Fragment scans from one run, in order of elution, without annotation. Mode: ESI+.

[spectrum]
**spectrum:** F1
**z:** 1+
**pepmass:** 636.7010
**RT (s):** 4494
324.418   0.19
352.479   0.22
356.450   0.55
618.838   1.00
619.841   0.05

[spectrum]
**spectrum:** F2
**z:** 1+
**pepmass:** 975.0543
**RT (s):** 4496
634.734   0.03
650.975   0.04
668.611   0.03
674.771   0.03
675.961   0.03
689.939   0.03
716.050   0.03
800.046   0.04
896.200   0.03
909.054   0.03
928.513   0.03
940.282   0.04
956.881   0.11
958.140   1.00

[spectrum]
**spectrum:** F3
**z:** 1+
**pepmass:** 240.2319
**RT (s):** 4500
86.059   0.09
124.152   0.11
134.062   0.10
139.021   0.15
141.180   0.12
155.063   0.07
180.132   0.41
181.221   0.38
182.081   0.93
198.078   0.14
205.134   0.23
210.133   0.09
222.245   1.00
223.173   0.41

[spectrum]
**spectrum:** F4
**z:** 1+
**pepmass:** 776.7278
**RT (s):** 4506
124.999   0.04
129.978   0.03
142.945   0.03
184.073   1.00
185.077   0.12
186.076   0.04
190.034   0.04
272.295   0.05
291.008   0.04
300.326   0.11
375.314   0.03
465.818   0.03
492.543   0.05
673.965   0.04

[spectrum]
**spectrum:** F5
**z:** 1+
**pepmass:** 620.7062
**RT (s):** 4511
619.695   0.12
620.523   0.01
620.707   1.00
620.884   0.01
620.928   0.01
620.973   0.01
621.020   0.01

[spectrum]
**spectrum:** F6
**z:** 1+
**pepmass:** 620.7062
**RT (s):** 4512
620.133   0.17
620.931   1.00

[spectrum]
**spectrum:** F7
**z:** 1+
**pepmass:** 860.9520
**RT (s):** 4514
183.906   0.03
282.203   0.03
575.631   0.03
577.877   0.03
591.667   0.03
604.737   0.03
775.796   0.03
801.633   0.07
802.933   0.03
826.095   0.04
829.038   0.03
842.286   0.06
843.088   0.27
844.027   1.00

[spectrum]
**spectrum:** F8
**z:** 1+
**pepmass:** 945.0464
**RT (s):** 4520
295.244   0.05
636.857   0.21
665.884   0.04
688.869   0.05
717.811   0.04
782.825   0.04
859.587   0.13
885.141   0.07
899.191   0.04
910.104   0.06
926.291   0.13
927.201   0.53
928.120   1.00
936.980   0.04

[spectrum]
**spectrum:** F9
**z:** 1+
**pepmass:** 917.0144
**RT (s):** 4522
589.531   0.03
604.919   0.03
605.764   0.03
608.805   0.14
661.681   0.05
831.984   0.03
857.276   0.08
857.938   0.15
858.915   0.08
881.826   0.09
883.088   0.03
885.305   0.03
898.749   0.27
899.958   1.00

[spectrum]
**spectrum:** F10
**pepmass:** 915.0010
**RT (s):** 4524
630.228   0.05
632.963   0.04
646.859   0.05
816.926   0.05
854.887   0.09
855.806   0.13
856.946   0.07
870.877   0.05
873.176   0.04
878.890   0.07
880.090   0.18
886.053   0.05
896.926   0.66
897.890   1.00

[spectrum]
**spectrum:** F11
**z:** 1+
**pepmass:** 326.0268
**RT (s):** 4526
194.237   0.09
209.143   0.10
228.146   0.08
249.208   0.08
264.264   0.07
265.950   1.00
266.926   0.32
267.909   0.19
270.060   0.10
284.315   0.08
290.273   0.10
294.331   0.09
307.161   0.27
309.317   0.19

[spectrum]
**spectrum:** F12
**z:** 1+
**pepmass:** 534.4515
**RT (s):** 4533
309.181   0.10
348.302   0.07
359.351   0.06
367.402   0.08
439.337   0.09
456.357   0.13
460.560   0.07
473.666   0.10
474.480   0.22
476.294   0.21
498.593   0.08
516.613   1.00
517.514   0.60
526.459   0.07

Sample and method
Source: Homo sapiens
Instrument: LTQ Orbitrap Velos
Material: primary lung fibroblasts
Method: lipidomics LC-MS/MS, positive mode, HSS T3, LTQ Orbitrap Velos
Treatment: icMERS-CoV infection
Time: 0 h
Dataset: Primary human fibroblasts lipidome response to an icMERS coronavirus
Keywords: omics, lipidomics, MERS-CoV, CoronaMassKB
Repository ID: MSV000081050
